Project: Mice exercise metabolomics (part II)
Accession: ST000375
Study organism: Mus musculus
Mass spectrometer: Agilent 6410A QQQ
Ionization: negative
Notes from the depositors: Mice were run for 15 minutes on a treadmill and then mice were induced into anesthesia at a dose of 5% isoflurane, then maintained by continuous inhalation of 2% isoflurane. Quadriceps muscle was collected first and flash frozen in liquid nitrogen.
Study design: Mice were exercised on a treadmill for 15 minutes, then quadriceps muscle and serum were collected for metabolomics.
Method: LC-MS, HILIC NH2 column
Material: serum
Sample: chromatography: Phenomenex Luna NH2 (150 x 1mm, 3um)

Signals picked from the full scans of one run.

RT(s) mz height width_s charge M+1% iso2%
670 314.930 7.5e2 34 - - -
670 416.273 7.5e2 7 - - -
671 181.002 1.1e3 13 - - -
672 173.046 8.6e2 8 - - -
672 330.985 7.9e2 9 - - -
673 156.991 1.2e3 14 - - -
673 254.907 8.8e2 22 - - -
674 228.934 9.6e2 8 - - -
674 318.151 7.4e2 15 - - -
675 271.090 1.3e3 20 - - -
675 325.023 9.3e2 10 - - -
676 259.118 8.2e2 31 - - -
677 210.926 9.3e2 25 - - -
677 259.123 8.4e2 18 - - -
678 433.297 1.0e3 17 - - -
678 380.977 8.0e2 21 - - -
679 235.119 9.4e2 8 - - -
679 196.997 8.0e2 44 - - -
680 330.989 8.1e2 15 - - -
681 142.026 1.0e3 32 - - -
681 130.998 1.0e3 11 - - -
681 224.169 9.7e2 75 - - -
681 352.039 8.8e2 7 - - -
681 284.270 7.5e2 14 - - -
682 162.971 9.2e2 63 - - -
683 257.053 1.4e3 6 - - -
684 325.023 1.1e3 13 - - -
684 254.912 7.6e2 23 - - -
685 416.269 8.4e2 11 - - -
685 246.988 8.0e2 6 - - -
686 233.051 1.8e3 42 - - -
686 198.972 1.8e3 10 - - -
686 156.992 1.1e3 54 - - -
686 286.917 9.6e2 19 - - -
686 135.036 8.6e2 19 - - -
687 173.082 8.0e2 43 - - -
687 269.252 7.6e2 15 - - -
688 285.051 1.1e3 11 - - -
688 253.027 1.1e3 22 - - -
688 447.275 9.3e2 12 - - -
689 177.043 1.9e3 87 - - -
689 198.969 1.8e3 60 - - -
690 261.138 1.1e3 15 - - -
690 489.288 8.1e2 32 - - -
691 581.371 8.2e2 42 - - -
693 127.008 9.3e2 24 - - -
694 210.924 8.8e2 5 - - -
695 199.174 1.0e3 33 - - -
695 294.907 7.8e2 32 - - -
695 259.117 7.8e2 11 - - -
697 204.917 1.7e3 123 - - -
697 230.992 1.1e3 21 - - -
697 211.071 7.7e2 17 - - -
697 289.083 7.4e2 5 - - -
698 129.097 1.3e3 19 - - -
698 181.004 1.2e3 9 - - -
699 257.053 1.3e3 21 - - -
699 271.094 1.1e3 32 - - -
699 487.294 8.4e2 10 - - -
701 285.053 1.2e3 18 - - -
701 284.273 8.8e2 28 - - -
701 487.285 7.3e2 10 - - -
703 280.987 1.2e3 87 - - -
703 228.936 7.6e2 38 - - -
703 214.939 7.5e2 12 - - -
704 325.023 1.3e3 28 - - -
704 285.049 1.1e3 13 - - -
704 286.104 8.3e2 9 - - -
704 447.275 8.3e2 11 - - -
704 254.907 7.9e2 13 - - -
704 261.061 7.6e2 11 - - -
705 129.095 1.2e3 72 - - -
705 277.131 9.4e2 47 - - -
705 241.222 7.9e2 34 - - -
706 705.994 1.0e3 88 - - -
706 261.134 9.4e2 20 - - -
707 286.914 9.3e2 14 - - -
708 235.116 8.5e2 60 - - -
708 330.988 8.2e2 6 - - -
709 143.110 1.7e3 12 - - -
709 210.924 8.7e2 8 - - -
709 339.038 8.6e2 28 - - -
711 121.032 1.3e3 43 - - -
711 130.997 1.0e3 43 - - -
712 248.052 8.9e2 8 - - -
714 489.294 7.3e2 23 - - -
715 155.951 1.1e3 55 - - -
715 225.086 7.7e2 12 - - -
716 261.064 8.1e2 18 - - -
716 255.031 7.4e2 19 - - -
717 261.138 1.0e3 7 - - -
717 210.928 9.9e2 8 - - -
718 211.072 8.0e2 13 - - -
719 275.112 1.1e3 9 - - -
719 292.897 7.7e2 9 - - -
720 196.999 1.0e3 28 - - -
720 234.928 7.3e2 24 - - -
721 171.144 1.5e3 16 - - -
721 129.058 7.5e2 19 - - -
722 257.052 1.1e3 13 - - -
722 142.025 9.9e2 26 - - -
722 345.091 8.9e2 7 - - -
722 133.000 8.8e2 46 - - -
723 233.051 1.8e3 17 - - -
723 449.289 1.0e3 36 - - -
723 181.006 8.3e2 8 - - -
723 372.117 8.1e2 9 - - -
723 135.036 8.0e2 18 - - -
724 174.063 1.5e3 38 - - -
726 271.090 1.3e3 18 - - -
727 261.133 1.0e3 10 - - -
727 248.049 7.7e2 12 - - -
728 416.274 1.1e3 91 - - -
728 285.049 9.7e2 8 - - -
728 275.114 9.4e2 7 - - -
729 155.949 1.0e3 6 - - -
729 275.108 8.4e2 10 - - -
730 135.032 1.1e3 27 - - -
731 274.063 1.2e3 8 - - -
731 210.927 1.0e3 6 - - -
732 227.205 1.1e3 39 - - -
733 121.033 9.0e2 48 - - -
734 209.074 8.7e2 18 - - -
735 156.992 1.1e3 19 - - -
735 227.208 8.2e2 8 - - -
736 233.051 1.8e3 28 - - -
736 257.054 8.5e2 21 - - -
736 230.990 8.1e2 18 - - -
736 727.996 7.9e2 165 - - -
737 253.025 1.2e3 22 - - -
737 261.061 9.1e2 15 - - -
737 199.174 8.5e2 35 - - -
738 461.289 7.5e2 16 - - -
740 129.059 8.2e2 34 - - -
740 459.306 8.0e2 13 - - -
741 271.096 1.1e3 7 - - -
741 209.069 9.7e2 14 - - -
742 261.135 1.1e3 22 - - -
743 186.977 1.4e3 51 - - -
743 181.000 1.0e3 17 - - -
743 241.221 7.6e2 21 - - -
743 1033.989 7.3e2 22 - - -
744 132.940 1.2e3 64 - - -
745 210.928 1.1e3 10 - - -
745 339.039 8.8e2 19 - - -
745 143.075 7.8e2 16 - - -
746 177.040 1.3e3 9 - - -
746 449.292 1.2e3 30 1 33 -
746 345.094 8.3e2 20 - - -
747 171.141 1.6e3 24 - - -
747 956.977 1.5e3 50 - - -
747 224.171 1.0e3 18 - - -
749 274.060 1.5e3 31 - - -
749 248.050 8.2e2 12 - - -
750 155.951 1.5e3 17 - - -
750 204.917 1.2e3 23 - - -
750 176.936 8.7e2 11 - - -
750 258.927 7.9e2 22 - - -
751 475.302 7.9e2 23 - - -
751 233.929 7.5e2 9 - - -
752 275.112 9.1e2 11 - - -
753 325.026 1.6e3 54 - - -
753 352.041 8.9e2 41 - - -
753 211.068 7.4e2 11 - - -
754 138.947 1.5e3 81 - - -
754 256.241 1.0e3 8 - - -
754 280.986 9.2e2 15 - - -
755 285.051 1.2e3 34 - - -
755 339.040 1.1e3 8 - - -
755 461.292 7.5e2 7 - - -
756 180.997 9.9e2 14 - - -
756 432.268 8.1e2 18 - - -
757 277.129 8.5e2 16 - - -
758 210.926 1.4e3 16 - - -
758 253.024 1.4e3 10 - - -
758 286.914 1.3e3 24 - - -
759 433.296 1.8e3 53 - - -
759 956.979 1.6e3 5 - - -
759 292.899 8.4e2 13 - - -
759 968.007 7.6e2 48 - - -
762 135.042 9.2e2 4 - - -
762 473.292 8.1e2 4 - - -
762 199.181 7.5e2 7 - - -
762 327.029 7.3e2 8 - - -
763 171.150 1.2e3 5 - - -
763 248.058 8.7e2 13 - - -
763 129.101 7.3e2 5 - - -
764 274.068 1.5e3 5 - - -
764 128.045 1.3e3 7 - - -
764 607.385 1.1e3 226 - - -
765 174.967 1.8e3 7 - - -
765 208.946 1.6e3 7 - - -
765 126.916 1.5e3 5 - - -
765 449.299 9.9e2 5 1 39 -
765 345.100 9.0e2 8 - - -
766 253.032 1.2e3 7 - - -
767 115.081 1.5e3 28 - - -
768 156.960 1.5e3 10 - - -
768 132.941 1.3e3 28 - - -
768 292.899 1.0e3 7 - - -
